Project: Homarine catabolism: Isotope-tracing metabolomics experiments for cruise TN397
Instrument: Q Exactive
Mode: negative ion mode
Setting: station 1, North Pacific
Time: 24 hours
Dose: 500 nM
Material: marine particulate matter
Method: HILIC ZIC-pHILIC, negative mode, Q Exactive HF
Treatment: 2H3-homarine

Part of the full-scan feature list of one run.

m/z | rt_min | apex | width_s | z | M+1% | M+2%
179.0345 | 1.57 | 2.0e5 | 6 | - | - | -
211.9118 | 1.57 | 1.4e5 | 7 | - | - | -
191.0934 | 1.57 | 1.3e5 | 53 | - | - | -
419.2082 | 1.57 | 1.2e5 | 16 | - | - | -
119.0354 | 1.57 | 1.1e5 | 10 | - | - | -
435.1876 | 1.57 | 7.8e4 | 9 | - | - | -
212.1324 | 1.57 | 7.6e4 | 13 | - | - | -
108.0445 | 1.57 | 4.4e4 | 9 | - | - | -
96.9590 | 1.58 | 4.4e5 | 64 | - | - | -
148.0620 | 1.58 | 2.1e5 | 7 | - | - | -
165.0775 | 1.58 | 1.7e5 | 9 | - | - | -
150.0301 | 1.58 | 1.3e5 | 20 | - | - | -
114.9353 | 1.58 | 1.1e5 | 32 | - | - | -
117.0911 | 1.58 | 9.6e4 | 45 | - | - | -
163.0759 | 1.58 | 8.8e4 | 6 | - | - | -
151.0505 | 1.58 | 7.9e4 | 5 | - | - | -
212.2399 | 1.58 | 7.3e4 | 12 | - | - | -
283.6300 | 1.58 | 7.0e4 | 14 | - | - | -
165.0406 | 1.58 | 6.7e4 | 16 | - | - | -
180.0774 | 1.58 | 5.4e4 | 8 | - | - | -
291.1607 | 1.60 | 1.6e5 | 9 | - | - | -
61.9982 | 1.60 | 1.2e5 | 59 | - | - | -
176.0824 | 1.60 | 1.2e5 | 10 | - | - | -
212.0178 | 1.60 | 7.6e4 | 19 | - | - | -
375.1667 | 1.60 | 4.9e4 | 4 | - | - | -
214.9686 | 1.61 | 3.0e5 | 5 | - | - | -
214.0816 | 1.61 | 2.5e5 | 7 | - | - | -
185.0819 | 1.61 | 2.2e5 | 8 | - | - | -
165.0187 | 1.61 | 1.4e5 | 8 | - | - | -
239.1400 | 1.61 | 9.1e4 | 31 | - | - | -
159.0068 | 1.63 | 3.1e5 | 7 | - | - | -
157.0099 | 1.63 | 2.2e5 | 5 | - | - | -
216.9655 | 1.63 | 1.1e5 | 5 | - | - | -
242.1762 | 1.63 | 1.1e5 | 7 | - | - | -
153.0913 | 1.63 | 7.5e4 | 7 | - | - | -
61.0055 | 1.63 | 7.0e4 | 7 | - | - | -
421.1720 | 1.64 | 1.1e5 | 10 | - | - | -
61.0431 | 1.64 | 6.3e4 | 7 | - | - | -
151.0393 | 1.66 | 1.3e5 | 6 | - | - | -
61.0361 | 1.66 | 1.1e5 | 61 | - | - | -
61.0042 | 1.66 | 1.1e5 | 34 | - | - | -
158.9111 | 1.67 | 1.4e5 | 6 | - | - | -
241.1084 | 1.67 | 6.8e4 | 6 | - | - | -
207.0118 | 1.69 | 3.0e5 | 6 | - | - | -
91.0210 | 1.69 | 3.0e5 | 30 | - | - | -
171.1021 | 1.69 | 1.8e5 | 16 | - | - | -
145.0862 | 1.69 | 1.3e5 | 6 | - | - | -
160.9108 | 1.69 | 1.0e5 | 6 | - | - | -
185.0273 | 1.69 | 8.7e4 | 6 | - | - | -
137.9397 | 1.70 | 2.1e5 | 67 | - | - | -
209.0821 | 1.70 | 7.5e4 | 9 | - | - | -
175.0620 | 1.72 | 4.5e5 | 16 | - | - | -
108.0193 | 1.72 | 4.1e5 | 44 | - | - | -
162.0667 | 1.72 | 4.1e5 | 18 | - | - | -
177.0777 | 1.72 | 3.9e5 | 42 | - | - | -
144.0559 | 1.72 | 3.8e5 | 15 | - | - | -
172.0623 | 1.72 | 3.6e5 | 40 | - | - | -
149.0461 | 1.72 | 3.5e5 | 47 | - | - | -
134.0715 | 1.72 | 3.4e5 | 58 | - | - | -
161.0827 | 1.72 | 3.0e5 | 20 | - | - | -
189.0778 | 1.72 | 2.9e5 | 42 | - | - | -
119.0605 | 1.72 | 2.6e5 | 18 | - | - | -
198.0782 | 1.72 | 2.5e5 | 40 | - | - | -
161.0462 | 1.72 | 2.3e5 | 10 | - | - | -
123.0667 | 1.72 | 2.3e5 | 42 | - | - | -
160.0510 | 1.72 | 2.2e5 | 39 | - | - | -
174.0780 | 1.72 | 2.2e5 | 16 | - | - | -
112.9846 | 1.72 | 2.0e5 | 5 | - | - | -
117.0197 | 1.72 | 2.0e5 | 7 | - | - | -
190.0730 | 1.72 | 1.9e5 | 44 | - | - | -
95.0604 | 1.72 | 1.8e5 | 42 | - | - | -
158.0465 | 1.72 | 1.8e5 | 14 | - | - | -
151.0617 | 1.72 | 1.7e5 | 13 | - | - | -
94.0400 | 1.72 | 1.6e5 | 49 | - | - | -
164.0823 | 1.72 | 1.6e5 | 6 | - | - | -
135.0303 | 1.72 | 1.6e5 | 44 | - | - | -
156.0560 | 1.72 | 1.5e5 | 47 | - | - | -
137.0460 | 1.72 | 1.5e5 | 19 | - | - | -
147.0305 | 1.72 | 1.5e5 | 6 | - | - | -
122.0714 | 1.72 | 1.4e5 | 8 | - | - | -
225.0892 | 1.72 | 1.4e5 | 15 | - | - | -
146.0464 | 1.72 | 1.3e5 | 7 | - | - | -
164.0459 | 1.72 | 1.3e5 | 23 | - | - | -
166.0617 | 1.72 | 1.3e5 | 29 | - | - | -
127.0503 | 1.72 | 1.3e5 | 32 | - | - | -
138.0300 | 1.72 | 1.3e5 | 19 | - | - | -
93.0448 | 1.72 | 1.2e5 | 12 | - | - | -
84.0444 | 1.72 | 1.2e5 | 42 | - | - | -
139.0617 | 1.72 | 9.8e4 | 30 | - | - | -
110.0713 | 1.72 | 9.7e4 | 9 | - | - | -
178.0617 | 1.72 | 9.0e4 | 4 | - | - | -
115.0503 | 1.72 | 8.7e4 | 55 | - | - | -
126.0663 | 1.72 | 8.2e4 | 9 | - | - | -
237.0894 | 1.72 | 7.9e4 | 11 | - | - | -
151.0506 | 1.72 | 7.9e4 | 21 | - | - | -
137.0712 | 1.72 | 7.6e4 | 29 | - | - | -
191.0570 | 1.72 | 7.5e4 | 15 | - | - | -
129.0300 | 1.72 | 6.7e4 | 4 | - | - | -
164.0572 | 1.72 | 6.5e4 | 12 | - | - | -
103.0292 | 1.72 | 6.2e4 | 8 | - | - | -
158.0546 | 1.72 | 5.9e4 | 16 | - | - | -
135.0192 | 1.72 | 5.0e4 | 11 | - | - | -
225.0769 | 1.75 | 1.1e5 | 9 | - | - | -
119.0353 | 1.75 | 9.9e4 | 12 | - | - | -
106.0177 | 1.75 | 4.0e4 | 5 | - | - | -
300.1822 | 1.77 | 1.9e5 | 11 | - | - | -
142.0402 | 1.77 | 1.1e5 | 23 | - | - | -
134.8937 | 1.77 | 7.5e4 | 28 | - | - | -
147.0839 | 1.77 | 7.4e4 | 6 | - | - | -
164.0653 | 1.77 | 7.2e4 | 10 | - | - | -
243.1000 | 1.77 | 5.5e4 | 7 | - | - | -
67.0289 | 1.78 | 3.8e5 | 44 | - | - | -
84.0192 | 1.78 | 2.2e5 | 31 | - | - | -
213.0892 | 1.78 | 1.3e5 | 15 | - | - | -
119.0488 | 1.78 | 5.6e4 | 9 | - | - | -
132.0387 | 1.78 | 5.6e4 | 15 | - | - | -
223.0737 | 1.78 | 4.2e4 | 7 | - | - | -
255.0878 | 1.80 | 1.0e5 | 5 | - | - | -
152.0346 | 1.80 | 5.4e4 | 15 | - | - | -
135.0384 | 1.80 | 4.7e4 | 10 | - | - | -
224.9849 | 1.81 | 1.4e5 | 5 | - | - | -
160.0837 | 1.81 | 6.8e4 | 10 | - | - | -
187.1336 | 1.81 | 6.7e4 | 9 | - | - | -
239.1132 | 1.81 | 4.0e4 | 8 | - | - | -
211.0974 | 1.83 | 1.3e5 | 5 | - | - | -
199.0068 | 1.83 | 9.7e4 | 5 | - | - | -
241.0844 | 1.83 | 4.9e4 | 6 | - | - | -
111.0666 | 1.83 | 4.0e4 | 8 | - | - | -
149.0600 | 1.84 | 4.2e5 | 5 | - | - | -
137.0236 | 1.84 | 2.1e5 | 6 | - | - | -
107.0492 | 1.84 | 4.3e4 | 6 | - | - | -
129.0548 | 1.86 | 1.8e5 | 13 | - | - | -
183.1022 | 1.86 | 9.1e4 | 11 | - | - | -
287.1293 | 1.87 | 1.1e5 | 8 | - | - | -
160.0702 | 1.87 | 6.1e4 | 7 | - | - | -
180.0332 | 1.87 | 5.3e4 | 5 | - | - | -
148.0702 | 1.87 | 5.0e4 | 15 | - | - | -
61.0274 | 1.89 | 1.0e5 | 6 | - | - | -
91.0390 | 1.89 | 5.4e4 | 9 | - | - | -
163.0394 | 1.89 | 4.6e4 | 15 | - | - | -
305.1247 | 1.90 | 1.8e5 | 8 | - | - | -
215.0927 | 1.90 | 1.0e5 | 10 | - | - | -
149.0542 | 1.90 | 6.7e4 | 37 | - | - | -
171.0115 | 1.92 | 2.7e5 | 5 | - | - | -
138.0188 | 1.92 | 1.7e5 | 9 | - | - | -
80.0243 | 1.92 | 1.0e5 | 33 | - | - | -
124.0587 | 1.92 | 5.8e4 | 9 | - | - | -
98.9547 | 1.93 | 4.3e5 | 8 | - | - | -
115.0059 | 1.93 | 5.8e4 | 7 | - | - | -
222.9700 | 1.93 | 5.5e4 | 17 | - | - | -
61.0266 | 1.95 | 8.6e4 | 10 | - | - | -
219.0524 | 1.95 | 8.3e4 | 5 | - | - | -
105.9826 | 1.95 | 7.9e4 | 7 | - | - | -
108.0323 | 1.95 | 6.4e4 | 15 | - | - | -
210.0784 | 1.96 | 1.3e5 | 14 | - | - | -
213.0437 | 1.96 | 1.1e5 | 8 | - | - | -
170.9962 | 1.96 | 1.1e5 | 14 | - | - | -
113.0598 | 1.96 | 6.8e4 | 17 | - | - | -
66.0166 | 1.96 | 6.8e4 | 20 | - | - | -
241.0723 | 1.96 | 6.5e4 | 12 | - | - | -
82.0481 | 1.96 | 6.0e4 | 37 | - | - | -
242.1048 | 1.96 | 4.9e4 | 14 | - | - | -
89.0134 | 1.98 | 3.1e5 | 38 | - | - | -
131.0705 | 1.98 | 2.7e5 | 7 | - | - | -
134.0589 | 1.98 | 9.9e4 | 51 | - | - | -
187.0981 | 1.98 | 6.7e4 | 26 | - | - | -
228.0698 | 1.98 | 5.8e4 | 18 | - | - | -
241.0847 | 1.98 | 5.5e4 | 7 | - | - | -
164.0653 | 1.98 | 5.2e4 | 10 | - | - | -
103.0291 | 1.98 | 5.0e4 | 12 | - | - | -
116.0244 | 1.99 | 3.6e5 | 24 | - | - | -
199.1048 | 1.99 | 2.4e5 | 16 | - | - | -
184.0623 | 1.99 | 1.9e5 | 5 | - | - | -
146.0352 | 1.99 | 1.8e5 | 15 | - | - | -
216.0890 | 1.99 | 1.4e5 | 14 | - | - | -
79.0290 | 1.99 | 1.3e5 | 20 | - | - | -
115.0292 | 1.99 | 1.2e5 | 14 | - | - | -
138.0301 | 1.99 | 1.1e5 | 20 | - | - | -
157.0863 | 1.99 | 1.0e5 | 27 | - | - | -
172.0703 | 1.99 | 7.0e4 | 23 | - | - | -
229.0847 | 1.99 | 6.2e4 | 13 | - | - | -
97.0032 | 1.99 | 6.0e4 | 24 | - | - | -
133.0592 | 2.01 | 1.4e5 | 26 | - | - | -
143.0706 | 2.01 | 8.8e4 | 23 | - | - | -
99.0553 | 2.01 | 7.0e4 | 67 | - | - | -
178.0728 | 2.01 | 5.9e4 | 10 | - | - | -
119.0479 | 2.01 | 5.4e4 | 12 | - | - | -
173.1177 | 2.02 | 5.9e4 | 5 | - | - | -
73.0158 | 2.05 | 2.6e5 | 7 | - | - | -
398.2104 | 2.05 | 1.9e5 | 13 | 1 | 35 | -
291.1091 | 2.05 | 1.8e5 | 8 | - | - | -
76.0029 | 2.05 | 1.7e5 | 16 | - | - | -
245.1033 | 2.05 | 1.2e5 | 8 | - | - | -
218.1047 | 2.05 | 6.9e4 | 25 | - | - | -
127.0391 | 2.05 | 5.7e4 | 13 | - | - | -
139.9373 | 2.05 | 4.7e4 | 5 | - | - | -
192.0888 | 2.05 | 4.1e4 | 14 | - | - | -
431.2443 | 2.07 | 2.3e5 | 18 | 1 | 35 | -
61.0032 | 2.07 | 1.8e5 | 13 | - | - | -
107.0491 | 2.07 | 4.2e4 | 11 | - | - | -
175.0984 | 2.07 | 3.9e4 | 4 | - | - | -
146.0545 | 2.08 | 9.6e4 | 24 | - | - | -
68.0243 | 2.08 | 8.0e4 | 58 | - | - | -
200.0575 | 2.08 | 7.0e4 | 13 | - | - | -
169.0865 | 2.08 | 6.6e4 | 15 | - | - | -
197.0822 | 2.08 | 6.4e4 | 11 | - | - | -
255.0999 | 2.08 | 5.0e4 | 9 | - | - | -
125.0540 | 2.08 | 4.3e4 | 9 | - | - | -
104.0244 | 2.10 | 1.8e5 | 21 | - | - | -
61.0045 | 2.10 | 8.7e4 | 19 | - | - | -
180.0776 | 2.10 | 5.3e4 | 5 | - | - | -
124.0357 | 2.10 | 4.8e4 | 6 | - | - | -
199.6066 | 2.11 | 7.9e4 | 16 | - | - | -
152.0346 | 2.11 | 4.7e4 | 6 | - | - | -
215.6199 | 2.13 | 1.3e5 | 15 | - | - | -
109.0510 | 2.13 | 1.1e5 | 6 | - | - | -
164.0571 | 2.13 | 6.6e4 | 14 | - | - | -
105.0547 | 2.13 | 6.3e4 | 6 | - | - | -
124.0588 | 2.13 | 5.6e4 | 16 | - | - | -
115.0391 | 2.14 | 1.6e5 | 13 | - | - | -
193.1078 | 2.14 | 1.3e5 | 6 | - | - | -
162.9023 | 2.14 | 1.0e5 | 6 | - | - | -
128.0344 | 2.14 | 8.3e4 | 104 | - | - | -
78.9177 | 2.14 | 7.9e4 | 35 | - | - | -
239.1400 | 2.14 | 6.1e4 | 12 | - | - | -
112.0142 | 2.14 | 5.1e4 | 14 | - | - | -
221.1544 | 2.14 | 4.6e4 | 18 | - | - | -
191.0570 | 2.17 | 5.6e4 | 15 | - | - | -
61.0431 | 2.17 | 5.3e4 | 6 | - | - | -
242.1048 | 2.20 | 6.7e4 | 19 | - | - | -
103.0291 | 2.22 | 6.7e4 | 9 | - | - | -
116.9335 | 2.22 | 5.2e4 | 11 | - | - | -
93.0003 | 2.23 | 3.8e5 | 5 | - | - | -
74.9896 | 2.23 | 3.6e5 | 5 | - | - | -
92.0206 | 2.23 | 2.9e5 | 5 | - | - | -
93.0179 | 2.23 | 2.2e5 | 5 | - | - | -
213.0890 | 2.23 | 1.6e5 | 12 | - | - | -
199.0613 | 2.23 | 1.4e5 | 5 | - | - | -
156.9958 | 2.23 | 1.3e5 | 5 | - | - | -
201.1242 | 2.23 | 9.1e4 | 5 | - | - | -
248.7666 | 2.23 | 7.8e4 | 5 | - | - | -
134.8938 | 2.23 | 7.0e4 | 38 | - | - | -
249.1777 | 2.23 | 5.5e4 | 4 | - | - | -
199.1701 | 2.23 | 5.4e4 | 49 | - | - | -
121.0398 | 2.25 | 3.3e5 | 22 | - | - | -
162.0778 | 2.25 | 2.7e5 | 26 | - | - | -
187.0616 | 2.25 | 2.1e5 | 10 | - | - | -
133.0398 | 2.25 | 1.9e5 | 24 | - | - | -
202.0732 | 2.25 | 1.9e5 | 13 | - | - | -
283.1191 | 2.25 | 1.1e5 | 10 | - | - | -
108.0446 | 2.25 | 9.7e4 | 18 | - | - | -
166.0617 | 2.25 | 9.6e4 | 9 | - | - | -
91.9560 | 2.25 | 9.3e4 | 5 | - | - | -
230.1048 | 2.25 | 9.0e4 | 57 | - | - | -
196.0626 | 2.25 | 9.0e4 | 52 | - | - | -
105.9825 | 2.25 | 8.3e4 | 5 | - | - | -
132.0388 | 2.25 | 7.5e4 | 7 | - | - | -
149.0712 | 2.25 | 7.4e4 | 7 | - | - | -
229.0846 | 2.25 | 7.0e4 | 8 | - | - | -
179.0933 | 2.25 | 6.8e4 | 8 | - | - | -
106.0968 | 2.25 | 6.2e4 | 4 | - | - | -
172.0511 | 2.25 | 6.0e4 | 8 | - | - | -
129.0449 | 2.25 | 4.8e4 | 5 | - | - | -
107.0604 | 2.25 | 4.8e4 | 21 | - | - | -
197.0824 | 2.26 | 7.3e4 | 12 | - | - | -
171.1021 | 2.26 | 4.7e4 | 7 | - | - | -
417.2289 | 2.28 | 1.8e5 | 5 | - | - | -
99.0441 | 2.28 | 1.1e5 | 6 | - | - | -
155.0356 | 2.28 | 1.1e5 | 6 | - | - | -
169.0512 | 2.28 | 1.0e5 | 11 | - | - | -
152.9857 | 2.28 | 8.6e4 | 5 | - | - | -
176.0937 | 2.28 | 7.1e4 | 30 | - | - | -
189.0890 | 2.28 | 6.9e4 | 10 | - | - | -
152.0823 | 2.28 | 4.8e4 | 15 | - | - | -
108.0323 | 2.28 | 4.4e4 | 19 | - | - | -
146.0715 | 2.29 | 4.0e5 | 26 | - | - | -
144.0559 | 2.29 | 3.6e5 | 16 | - | - | -
76.9869 | 2.29 | 3.6e5 | 5 | - | - | -
117.0547 | 2.29 | 3.3e5 | 5 | - | - | -
173.0827 | 2.29 | 3.2e5 | 48 | - | - | -
129.0548 | 2.29 | 3.1e5 | 5 | - | - | -
160.0622 | 2.29 | 2.1e5 | 27 | - | - | -
119.0241 | 2.29 | 2.1e5 | 17 | - | - | -
184.0624 | 2.29 | 2.0e5 | 17 | - | - | -
200.0940 | 2.29 | 1.8e5 | 11 | - | - | -
99.0077 | 2.29 | 1.7e5 | 4 | - | - | -
173.0460 | 2.29 | 1.7e5 | 7 | - | - | -
117.0198 | 2.29 | 1.6e5 | 10 | - | - | -
201.0774 | 2.29 | 1.6e5 | 12 | - | - | -
141.0007 | 2.29 | 1.5e5 | 10 | - | - | -
108.0386 | 2.29 | 1.5e5 | 26 | - | - | -
188.0936 | 2.29 | 1.4e5 | 27 | - | - | -
216.1078 | 2.29 | 1.4e5 | 5 | - | - | -
158.0716 | 2.29 | 1.4e5 | 10 | - | - | -
143.0346 | 2.29 | 1.3e5 | 9 | - | - | -
183.0670 | 2.29 | 1.3e5 | 7 | - | - | -
117.0448 | 2.29 | 1.1e5 | 29 | - | - | -
175.0864 | 2.29 | 1.1e5 | 5 | - | - | -
199.0736 | 2.29 | 1.1e5 | 9 | - | - | -
174.0667 | 2.29 | 1.1e5 | 32 | - | - | -
239.1057 | 2.29 | 1.1e5 | 10 | - | - | -
61.0270 | 2.29 | 1.1e5 | 21 | - | - | -
96.0445 | 2.29 | 9.1e4 | 35 | - | - | -
237.0892 | 2.29 | 8.9e4 | 7 | - | - | -
111.0441 | 2.29 | 8.7e4 | 5 | - | - | -
215.0933 | 2.29 | 8.7e4 | 8 | - | - | -
351.1817 | 2.29 | 8.6e4 | 5 | - | - | -
191.0567 | 2.29 | 8.5e4 | 15 | - | - | -
228.0889 | 2.29 | 8.4e4 | 50 | - | - | -
101.0233 | 2.29 | 8.1e4 | 14 | - | - | -
314.0845 | 2.29 | 7.3e4 | 6 | - | - | -
113.0234 | 2.29 | 6.9e4 | 6 | - | - | -
93.0196 | 2.29 | 6.7e4 | 20 | - | - | -
131.0605 | 2.29 | 6.6e4 | 14 | - | - | -
243.0999 | 2.29 | 6.6e4 | 15 | - | - | -
119.0479 | 2.29 | 6.5e4 | 12 | - | - | -
126.0300 | 2.29 | 6.4e4 | 47 | - | - | -
97.0033 | 2.29 | 6.0e4 | 25 | - | - | -
180.0777 | 2.29 | 5.9e4 | 17 | - | - | -
215.1049 | 2.29 | 5.6e4 | 15 | - | - | -
187.0980 | 2.29 | 5.5e4 | 14 | - | - | -
214.0921 | 2.29 | 5.4e4 | 7 | - | - | -
115.0139 | 2.29 | 5.4e4 | 8 | - | - | -
116.0344 | 2.29 | 4.8e4 | 7 | - | - | -
218.0680 | 2.29 | 4.7e4 | 12 | - | - | -
251.1044 | 2.29 | 4.5e4 | 5 | - | - | -
135.0384 | 2.29 | 4.5e4 | 12 | - | - | -
215.0999 | 2.31 | 1.4e5 | 5 | - | - | -
182.0942 | 2.31 | 1.1e5 | 5 | - | - | -
71.0127 | 2.31 | 8.1e4 | 66 | - | - | -
415.2130 | 2.31 | 7.2e4 | 4 | - | - | -
403.2134 | 2.31 | 6.3e4 | 5 | - | - | -
218.1049 | 2.32 | 6.0e4 | 11 | - | - | -
167.0570 | 2.34 | 1.7e5 | 76 | - | - | -
215.0097 | 2.34 | 6.1e4 | 5 | - | - | -
149.0541 | 2.34 | 5.6e4 | 20 | - | - | -
121.0533 | 2.34 | 5.4e4 | 6 | - | - | -
88.9870 | 2.34 | 4.9e4 | 24 | - | - | -
169.0976 | 2.36 | 2.0e5 | 33 | - | - | -
90.9702 | 2.37 | 9.3e4 | 33 | - | - | -
61.0055 | 2.37 | 7.3e4 | 8 | - | - | -
61.0015 | 2.39 | 2.7e5 | 7 | - | - | -
109.9410 | 2.40 | 5.5e4 | 17 | - | - | -
137.0348 | 2.43 | 1.5e5 | 23 | - | - | -
74.9927 | 2.43 | 6.8e4 | 22 | - | - | -
79.9562 | 2.43 | 3.9e4 | 8 | - | - | -
336.3277 | 2.45 | 6.3e4 | 6 | - | - | -
127.0027 | 2.45 | 4.9e4 | 13 | - | - | -
80.0107 | 2.45 | 4.9e4 | 12 | - | - | -
102.0550 | 2.46 | 2.0e5 | 125 | - | - | -
228.0698 | 2.46 | 4.5e4 | 24 | - | - | -
132.0194 | 2.48 | 6.4e4 | 10 | - | - | -
243.0999 | 2.48 | 5.4e4 | 5 | - | - | -
176.0572 | 2.48 | 5.2e4 | 35 | - | - | -
151.0505 | 2.48 | 4.3e4 | 6 | - | - | -
91.0210 | 2.49 | 3.5e5 | 131 | - | - | -
61.0045 | 2.49 | 8.3e4 | 16 | - | - | -
154.9978 | 2.49 | 6.2e4 | 6 | - | - | -
248.7662 | 2.49 | 5.2e4 | 5 | - | - | -
213.0888 | 2.51 | 8.5e4 | 26 | - | - | -
193.0728 | 2.51 | 4.9e4 | 14 | - | - | -
116.0343 | 2.51 | 4.8e4 | 26 | - | - | -
83.0433 | 2.52 | 5.6e4 | 6 | - | - | -
141.0661 | 2.52 | 4.4e4 | 6 | - | - | -
239.1130 | 2.55 | 4.8e4 | 75 | - | - | -
135.0191 | 2.55 | 4.0e4 | 15 | - | - | -
122.0238 | 2.57 | 1.1e5 | 20 | - | - | -
146.9651 | 2.57 | 5.4e4 | 11 | - | - | -
207.0876 | 2.57 | 4.8e4 | 14 | - | - | -
111.0077 | 2.57 | 4.8e4 | 6 | - | - | -
122.0349 | 2.58 | 3.5e5 | 5 | - | - | -
137.0711 | 2.58 | 6.0e4 | 41 | - | - | -
126.0663 | 2.58 | 4.1e4 | 8 | - | - | -
100.0030 | 2.61 | 5.8e4 | 49 | - | - | -
66.0167 | 2.61 | 4.5e4 | 12 | - | - | -
213.0891 | 2.63 | 1.0e5 | 29 | - | - | -
82.9599 | 2.63 | 7.7e4 | 116 | - | - | -
61.0368 | 2.63 | 7.2e4 | 7 | - | - | -
158.0545 | 2.63 | 4.8e4 | 16 | - | - | -
214.0805 | 2.64 | 9.5e4 | 25 | - | - | -
215.0096 | 2.64 | 5.8e4 | 8 | - | - | -
221.1545 | 2.66 | 4.3e4 | 10 | - | - | -
122.0350 | 2.68 | 3.6e5 | 6 | - | - | -
114.9353 | 2.68 | 2.6e5 | 11 | - | - | -
116.9335 | 2.68 | 1.3e5 | 9 | - | - | -
265.1298 | 2.68 | 6.0e4 | 9 | - | - | -
83.0433 | 2.68 | 5.7e4 | 9 | - | - | -
228.0889 | 2.68 | 5.5e4 | 7 | - | - | -
61.0174 | 2.69 | 3.5e5 | 6 | - | - | -
337.9065 | 2.69 | 1.0e5 | 10 | - | - | -
151.0506 | 2.71 | 5.1e4 | 7 | - | - | -
61.0431 | 2.72 | 5.3e4 | 23 | - | - | -
178.0728 | 2.72 | 5.1e4 | 29 | - | - | -
211.9120 | 2.72 | 4.2e4 | 15 | - | - | -
239.1400 | 2.74 | 6.3e4 | 52 | - | - | -
222.9700 | 2.74 | 5.6e4 | 23 | - | - | -
243.0999 | 2.75 | 5.1e4 | 22 | - | - | -
214.0810 | 2.77 | 1.1e5 | 15 | - | - | -
135.0385 | 2.77 | 5.4e4 | 13 | - | - | -
110.0713 | 2.77 | 5.2e4 | 14 | - | - | -
